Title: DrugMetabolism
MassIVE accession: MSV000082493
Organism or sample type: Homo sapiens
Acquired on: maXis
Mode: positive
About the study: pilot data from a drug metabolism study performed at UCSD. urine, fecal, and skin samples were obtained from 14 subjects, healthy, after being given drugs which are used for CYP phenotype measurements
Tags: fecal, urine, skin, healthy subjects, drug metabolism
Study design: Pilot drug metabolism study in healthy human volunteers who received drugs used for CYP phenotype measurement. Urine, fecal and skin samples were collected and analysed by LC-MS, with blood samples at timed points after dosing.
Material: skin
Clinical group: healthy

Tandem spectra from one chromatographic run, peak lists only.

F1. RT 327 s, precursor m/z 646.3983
large, above 30% of base peak: [646.3966]
medium, 5-30%: [311.2940	177.1095	337.1045	644.4138	643.5886	643.4261	644.7419	133.0784	89.0574]

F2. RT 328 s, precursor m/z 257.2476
large, above 30% of base peak: [257.2507]
medium, 5-30%: [85.0985	89.0571	97.0928	111.0777	181.1579	201.1818	159.1227	195.1285	234.9639]

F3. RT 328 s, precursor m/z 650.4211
large, above 30% of base peak: [650.4210	647.4702	648.4717	337.1049]
medium, 5-30%: [647.9484	646.7304]
small, below 5%: [647.0595	338.1031	232.1344	631.7196]

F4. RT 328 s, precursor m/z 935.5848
large, above 30% of base peak: [935.5835]
medium, 5-30%: [311.2950	933.6094	933.0997]
small, below 5%: [931.6584	932.6660	932.5874	931.5488	933.1846	932.5350]

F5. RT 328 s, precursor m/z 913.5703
large, above 30% of base peak: [913.5687]
medium, 5-30%: [911.5845	911.0863	311.2943]
small, below 5%: [312.2986	909.6475	910.1142	891.5601	910.6568	243.1537]

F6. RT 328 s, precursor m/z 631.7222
large, above 30% of base peak: [628.4069	628.9119	629.4078	631.7220]
medium, 5-30%: [629.9065]
small, below 5%: [312.2961	311.2989	133.0840]

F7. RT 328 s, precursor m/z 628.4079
large, above 30% of base peak: [628.4075]
medium, 5-30%: [625.9329	626.4323]
small, below 5%: [133.0834	311.2973	625.3757	626.3404	89.0563	625.4586	626.3899]

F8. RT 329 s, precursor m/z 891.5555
large, above 30% of base peak: [891.5553]
medium, 5-30%: [889.5801	311.2951]
small, below 5%: [887.5159	889.0761	887.6369	888.6356	889.5195	888.5038	377.2162]

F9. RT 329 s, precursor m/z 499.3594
large, above 30% of base peak: [499.3607]
medium, 5-30%: [497.3589	245.1388	497.3173	483.3560	313.2686]
small, below 5%: [95.0828	465.3379	476.4114	271.2045]

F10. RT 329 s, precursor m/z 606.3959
large, above 30% of base peak: [606.3956	603.4468]
medium, 5-30%: [604.4457	603.3159	603.0402]
small, below 5%: [595.3929	604.3219	603.9218	603.3749	177.1108]

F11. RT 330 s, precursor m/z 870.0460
large, above 30% of base peak: [870.0440]
medium, 5-30%: [311.2992	867.0706	867.5693	866.6306]
small, below 5%: [868.0810	312.3044	867.5224	473.3000	89.0563]

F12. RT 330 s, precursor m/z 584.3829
large, above 30% of base peak: [584.3831]
medium, 5-30%: [501.3782	581.4001	558.0175]
small, below 5%: [582.3372	133.0838	582.4078	243.1537	221.1348	581.3417]

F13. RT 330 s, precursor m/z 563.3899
large, above 30% of base peak: [207.1354	563.3833]
medium, 5-30%: [298.1397	265.2508	560.4252	207.0999	251.1252	267.1521	165.0886	266.1482]

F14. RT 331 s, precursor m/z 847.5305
large, above 30% of base peak: [847.5277]
medium, 5-30%: [311.2965	845.5514	844.6019	845.5870	843.6114	844.6421	844.4907	843.4791]
small, below 5%: [845.0638]

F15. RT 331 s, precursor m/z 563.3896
large, above 30% of base peak: [207.1345	563.3890	267.1544]
medium, 5-30%: [298.1389	561.4140	309.2802	265.2521	251.1264	249.1511	561.3706]

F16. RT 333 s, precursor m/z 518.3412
large, above 30% of base peak: [518.3444	515.3646	516.3840]
medium, 5-30%: [516.3071	497.3867	127.0397	274.2675	313.2827	454.3430	219.1183]

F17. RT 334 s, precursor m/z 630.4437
large, above 30% of base peak: [273.1861	215.1443	175.1308	117.0881	186.1192	628.4649	439.3563	101.0919	627.4493	425.3766]

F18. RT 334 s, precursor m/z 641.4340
large, above 30% of base peak: [641.4354]
medium, 5-30%: [639.3796	337.1053	639.4601	244.1663]
small, below 5%: [325.1989	283.1783	305.1566	277.1000	338.1110]

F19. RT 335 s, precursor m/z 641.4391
large, above 30% of base peak: [641.4356]
medium, 5-30%: [639.4619	639.3787	639.4221	338.1113	337.1084	387.2338	638.3667]
small, below 5%: [217.1123	637.4248]

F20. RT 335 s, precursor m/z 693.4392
large, above 30% of base peak: [693.4347	691.3655]
medium, 5-30%: [691.4622	677.4525	690.4934	227.1319	311.2914	690.0783	245.1387	689.4897]

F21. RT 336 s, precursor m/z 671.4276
large, above 30% of base peak: [671.4303	669.5321]
medium, 5-30%: [669.4790	668.5195	668.4547	589.4236	425.3373	507.4124	669.3972	642.1442]

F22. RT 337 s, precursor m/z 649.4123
large, above 30% of base peak: [337.1057]
medium, 5-30%: [649.4209	647.4302	338.1085	175.1327	99.0750]
small, below 5%: [646.4455	629.4915	166.1292	646.4919]

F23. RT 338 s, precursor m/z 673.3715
large, above 30% of base peak: [673.3712	670.4542	671.4639	670.9612]
medium, 5-30%: [670.7546	407.2106	671.0954	671.7504	408.2126	543.1983]

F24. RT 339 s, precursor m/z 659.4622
large, above 30% of base peak: [657.4865	657.4326	656.4119	117.0902	659.4631	302.2032	657.0917	291.2176	186.1248	215.1501]

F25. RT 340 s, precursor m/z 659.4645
large, above 30% of base peak: [657.4864	186.1188	117.0873	656.0751	656.7463	656.4171	175.1334	657.4229	115.0719	244.1687]

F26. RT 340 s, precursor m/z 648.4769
large, above 30% of base peak: [337.1041]
medium, 5-30%: [117.0902	137.1038	645.4700	233.1706	175.1331	646.4236	166.1243	101.0926	108.0862]

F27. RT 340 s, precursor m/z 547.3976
large, above 30% of base peak: [221.1162	282.1462	547.3937	545.3736	545.4099]
medium, 5-30%: [337.2319	337.1045	222.1189	544.4020	493.9998]

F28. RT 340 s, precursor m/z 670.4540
large, above 30% of base peak: [670.4552]
medium, 5-30%: [667.5084	668.4497	668.5001	667.4474]
small, below 5%: [365.1336	383.2093	325.1993	186.1162	583.3828]

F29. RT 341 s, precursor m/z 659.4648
large, above 30% of base peak: [186.1237	175.1328	657.4885	244.1631	401.2163	656.4146	215.1429	505.3387	639.4550	656.0723]

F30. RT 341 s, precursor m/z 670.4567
large, above 30% of base peak: [670.4544]
medium, 5-30%: [667.4559	667.5159]
small, below 5%: [244.1648	339.2283	117.0892	667.7851	668.6135	668.1256	197.0085]

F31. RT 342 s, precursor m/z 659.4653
large, above 30% of base peak: [657.4814	186.1225	117.0895	302.2062	233.1763	206.1377	215.1451	175.1300	157.0986	389.2499]

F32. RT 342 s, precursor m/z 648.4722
large, above 30% of base peak: [337.1059	175.1316	137.1049	108.0816	117.0871]
medium, 5-30%: [233.1742	195.1508	166.1273	645.4653	99.0755]

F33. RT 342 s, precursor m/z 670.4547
large, above 30% of base peak: [670.4561]
medium, 5-30%: [667.4080	667.5196	668.4974	667.4604	667.7895]
small, below 5%: [612.0419	176.1309	507.4142	563.3903]

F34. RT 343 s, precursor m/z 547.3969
large, above 30% of base peak: [221.1142	547.3972	282.1381]
medium, 5-30%: [235.1317	207.1004	337.2403	251.1638	545.3693	319.2229	222.1138]

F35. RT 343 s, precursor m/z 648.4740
large, above 30% of base peak: [337.1052	233.1776	175.1320	117.0868]
medium, 5-30%: [137.1039	338.1101	645.4613	646.4958	87.0395	115.0737]

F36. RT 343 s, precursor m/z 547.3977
large, above 30% of base peak: [207.0993	547.3989]
medium, 5-30%: [282.1433	221.1145	235.1322	319.2240	545.3785	208.1025	191.1404	337.2322]

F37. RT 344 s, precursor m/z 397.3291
large, above 30% of base peak: [397.3307]
medium, 5-30%: [395.3556]
small, below 5%: [132.0966	171.1147	173.1299	382.4185	81.0757	241.2213	335.1601	357.9975]

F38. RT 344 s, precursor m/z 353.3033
large, above 30% of base peak: [353.3041]
medium, 5-30%: [331.3028]
small, below 5%: [313.2890	295.2840	351.2926	318.2382	273.1903	332.3032	351.1899	75.0130]

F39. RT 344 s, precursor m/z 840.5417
large, above 30% of base peak: [840.5397]
medium, 5-30%: [837.5192	838.0247	838.5274	836.5906	133.0820	783.8677	837.4627	839.0161]
small, below 5%: [177.1091]

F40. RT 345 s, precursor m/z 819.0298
large, above 30% of base peak: [819.0284]
medium, 5-30%: [816.0016	815.4983	815.5723	817.0576	133.0857	815.6080	188.1024	816.5199	816.5828]

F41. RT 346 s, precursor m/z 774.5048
large, above 30% of base peak: [774.5032]
medium, 5-30%: [445.2349	353.3095	772.0172	772.5243	771.4745	771.5679]
small, below 5%: [441.3655	442.3702	227.1964]

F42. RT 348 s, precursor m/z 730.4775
large, above 30% of base peak: [730.4753]
medium, 5-30%: [728.4985	728.0004]
small, below 5%: [727.4440	727.4884	719.9832	133.0785	177.1111	221.1357	188.0910]

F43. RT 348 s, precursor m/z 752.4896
large, above 30% of base peak: [752.4932]
medium, 5-30%: [750.4634	749.4744	750.0194	227.2007	749.5593	749.9792	750.9750]
small, below 5%: [441.3745	337.1029]

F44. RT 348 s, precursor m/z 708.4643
large, above 30% of base peak: [708.4651]
medium, 5-30%: [706.4902	705.9857	365.1354]
small, below 5%: [705.4488	697.9615	366.1365	89.0563	133.0818	87.0392]

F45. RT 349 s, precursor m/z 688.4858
large, above 30% of base peak: [686.4500	686.9520]
medium, 5-30%: [186.1231]
small, below 5%: [157.1020	117.0880	447.2991	215.1441]

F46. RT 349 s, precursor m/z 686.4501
large, above 30% of base peak: [686.4509]
medium, 5-30%: [683.9721	186.1227	215.1439	117.0870	244.1648]
small, below 5%: [684.4753	175.1312	273.1870	389.2497]

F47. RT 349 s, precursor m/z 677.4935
large, above 30% of base peak: [365.1375	175.1298	337.1017	115.0723	233.1743	137.1041	117.0885	366.1466	204.1552	166.1248]

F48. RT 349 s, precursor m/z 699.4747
large, above 30% of base peak: [699.4767]
medium, 5-30%: [697.4896]
small, below 5%: [447.2962	273.1843	697.5587	696.6454	418.2880	697.0278	696.9855	99.0774]

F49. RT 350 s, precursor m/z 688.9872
large, above 30% of base peak: [686.4497	686.9494	687.4523]
medium, 5-30%: [215.1427]
small, below 5%: [273.1895	115.0721	233.1740	175.1324	389.2515	186.1230]

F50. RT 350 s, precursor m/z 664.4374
large, above 30% of base peak: [664.4370]
medium, 5-30%: [661.9568]
small, below 5%: [662.4397	133.0810	365.1384	661.4714	337.1014	188.1044	89.0553	177.1084]

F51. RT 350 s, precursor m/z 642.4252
large, above 30% of base peak: [642.4228]
small, below 5%: [639.9485	640.4434	175.1343	325.1999	177.1114	133.0848	188.1036	639.4548	221.1427]

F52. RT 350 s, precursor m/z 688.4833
large, above 30% of base peak: [686.4516	686.9503]
medium, 5-30%: [117.0885	685.4489	186.1211	185.1155	157.1029	244.1673	273.1848	215.1447]

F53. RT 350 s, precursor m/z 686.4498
large, above 30% of base peak: [686.4475	186.1215]
medium, 5-30%: [215.1443	684.4588	175.1326	115.0710	117.0887	214.1357	185.1200	273.1879]

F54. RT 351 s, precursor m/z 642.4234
large, above 30% of base peak: [642.4242]
small, below 5%: [639.9496	640.4473	133.0790	337.1096	325.1948	175.1323	640.3928	117.0893	144.0770]

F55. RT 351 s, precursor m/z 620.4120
large, above 30% of base peak: [620.4113]
medium, 5-30%: [540.0047	477.9890	558.0136]
small, below 5%: [475.9937	393.9722	331.9543	541.0058	455.9809	415.9719]

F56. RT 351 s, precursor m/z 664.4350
large, above 30% of base peak: [664.4412]
medium, 5-30%: [662.4506	661.4667	661.9582	166.1316	125.0949	438.7951	653.4517	117.0866]
small, below 5%: [133.0845]

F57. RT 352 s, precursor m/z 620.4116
large, above 30% of base peak: [620.4106]
medium, 5-30%: [540.0078	477.9896	558.0142]
small, below 5%: [413.9768	618.4387	331.9551	475.9933	455.9864	393.9713]

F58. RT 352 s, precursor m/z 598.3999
large, above 30% of base peak: [598.3978]
small, below 5%: [177.1108	596.4272	102.0644	595.3828	569.3328	587.3932	439.3629	133.0830	221.1393]

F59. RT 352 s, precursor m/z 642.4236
large, above 30% of base peak: [642.4256]
medium, 5-30%: [639.4627	640.4424	233.1770	166.1249	108.0808	325.2072	117.0838	639.3784]
small, below 5%: [609.4129]

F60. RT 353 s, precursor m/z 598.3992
large, above 30% of base peak: [598.3981]
medium, 5-30%: [595.9200]
small, below 5%: [133.0835	596.4233	177.1109	144.0747	423.3634	379.2415	595.4321	595.3556]
